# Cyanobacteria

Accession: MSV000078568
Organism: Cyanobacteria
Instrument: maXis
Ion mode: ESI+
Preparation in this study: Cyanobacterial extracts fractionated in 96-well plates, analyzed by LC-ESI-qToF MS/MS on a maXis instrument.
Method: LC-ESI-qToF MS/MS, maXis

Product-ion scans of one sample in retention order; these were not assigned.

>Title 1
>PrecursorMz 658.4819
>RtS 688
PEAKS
226.949 [42]
234.182 [67]
235.182 [39]
254.058 [25]
320.859 [22]
321.180 [25]
338.281 [29]
350.827 [21]
359.232 [21]
376.244 [100]
394.270 [22]
447.301 [28]
448.328 [37]
449.272 [24]
456.837 [55]
457.873 [27]
486.958 [26]
521.151 [21]
592.828 [21]
655.475 [48]
656.474 [48]
656.540 [36]

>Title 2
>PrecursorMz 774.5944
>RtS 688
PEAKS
158.962 [9]
226.951 [17]
227.950 [4]
362.917 [15]
364.897 [4]
377.242 [6]
431.906 [5]
479.354 [5]
499.347 [4]
524.250 [5]
634.867 [6]
636.442 [6]
641.836 [4]
706.628 [100]
706.748 [6]
707.630 [25]
708.632 [8]
709.622 [6]
729.615 [6]
772.840 [10]
772.879 [5]
774.605 [6]

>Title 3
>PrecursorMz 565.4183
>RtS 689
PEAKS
60.909 [7]
105.069 [10]
125.133 [7]
147.115 [5]
158.965 [12]
165.061 [5]
226.951 [34]
252.881 [5]
255.047 [5]
267.197 [5]
269.133 [5]
282.282 [10]
282.308 [10]
287.140 [100]
288.143 [13]
289.144 [10]
294.937 [9]
362.928 [36]
430.913 [21]
506.571 [5]
520.590 [6]
538.257 [6]

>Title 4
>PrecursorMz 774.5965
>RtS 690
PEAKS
226.952 [46]
236.154 [9]
263.126 [10]
362.927 [18]
376.247 [8]
417.016 [8]
421.325 [8]
430.912 [14]
499.900 [10]
503.698 [9]
542.879 [8]
566.894 [14]
636.443 [9]
640.794 [8]
706.474 [9]
706.632 [100]
707.637 [46]
708.642 [11]
709.535 [8]
709.641 [9]
728.606 [12]
772.848 [11]

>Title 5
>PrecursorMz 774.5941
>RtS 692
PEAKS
158.964 [14]
219.173 [7]
226.949 [29]
230.169 [7]
294.936 [10]
311.255 [5]
362.920 [6]
430.912 [9]
460.793 [6]
473.289 [6]
495.284 [9]
498.894 [16]
516.258 [6]
532.267 [8]
706.628 [100]
706.711 [17]
707.634 [46]
728.610 [6]
770.854 [9]
771.750 [6]
772.511 [6]
772.847 [7]

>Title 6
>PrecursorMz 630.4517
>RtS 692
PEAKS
158.959 [7]
180.102 [3]
226.950 [6]
234.179 [6]
273.189 [4]
275.160 [5]
293.219 [3]
351.251 [3]
354.273 [3]
360.247 [11]
360.314 [3]
361.251 [4]
362.923 [9]
376.244 [100]
377.247 [25]
430.912 [4]
449.769 [3]
530.521 [5]
531.517 [4]
598.403 [3]
627.529 [4]
628.576 [3]

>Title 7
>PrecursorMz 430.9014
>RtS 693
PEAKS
95.095 [7]
100.111 [6]
105.066 [5]
149.093 [6]
158.962 [14]
159.966 [5]
163.110 [6]
165.089 [17]
184.891 [5]
205.120 [5]
226.951 [100]
227.964 [6]
228.958 [5]
299.910 [7]
343.366 [6]
362.928 [5]
401.212 [7]
419.475 [7]
429.303 [7]
429.370 [35]

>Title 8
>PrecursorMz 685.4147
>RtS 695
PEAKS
210.022 [26]
226.951 [68]
240.885 [25]
252.276 [27]
264.267 [61]
270.277 [26]
282.280 [100]
283.280 [33]
300.292 [26]
307.131 [25]
321.163 [30]
341.287 [32]
376.242 [40]
377.243 [25]
497.260 [33]
587.405 [33]
654.602 [27]
666.634 [94]
682.493 [46]
683.206 [26]
683.479 [34]
683.559 [29]

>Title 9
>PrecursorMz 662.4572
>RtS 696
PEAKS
140.109 [35]
158.076 [16]
158.114 [36]
180.101 [20]
226.950 [22]
234.188 [13]
252.962 [15]
321.866 [14]
335.698 [13]
338.270 [28]
339.266 [36]
360.253 [100]
360.361 [13]
361.246 [50]
362.925 [22]
378.253 [18]
430.908 [16]
456.826 [13]
524.825 [22]
597.763 [15]
660.466 [15]
660.515 [30]

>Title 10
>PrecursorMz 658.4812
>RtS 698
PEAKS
140.102 [4]
158.116 [6]
158.971 [3]
165.053 [3]
174.113 [4]
184.899 [5]
212.196 [4]
228.962 [5]
279.187 [4]
288.184 [3]
293.111 [4]
321.862 [3]
360.251 [11]
361.246 [5]
376.246 [100]
377.247 [33]
378.252 [8]
524.825 [3]
585.168 [4]
628.389 [6]
656.487 [5]
656.640 [4]

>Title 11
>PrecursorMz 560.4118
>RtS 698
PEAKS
83.041 [8]
112.115 [8]
140.105 [16]
158.117 [27]
159.124 [8]
163.146 [10]
180.097 [17]
203.102 [7]
219.177 [7]
226.953 [25]
280.151 [9]
319.147 [8]
330.855 [8]
338.266 [25]
339.269 [13]
360.249 [100]
361.250 [14]
367.278 [9]
513.045 [9]
556.585 [7]
557.432 [11]
558.539 [9]

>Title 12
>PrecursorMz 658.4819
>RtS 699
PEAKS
149.106 [2]
158.961 [3]
174.108 [2]
234.183 [3]
338.262 [3]
352.897 [2]
358.236 [2]
360.251 [2]
376.245 [100]
377.248 [24]
378.252 [4]
385.295 [2]
388.852 [3]
422.264 [2]
456.836 [2]
524.819 [2]
524.845 [4]
592.802 [2]
621.408 [2]
655.499 [2]
656.482 [5]
656.622 [3]
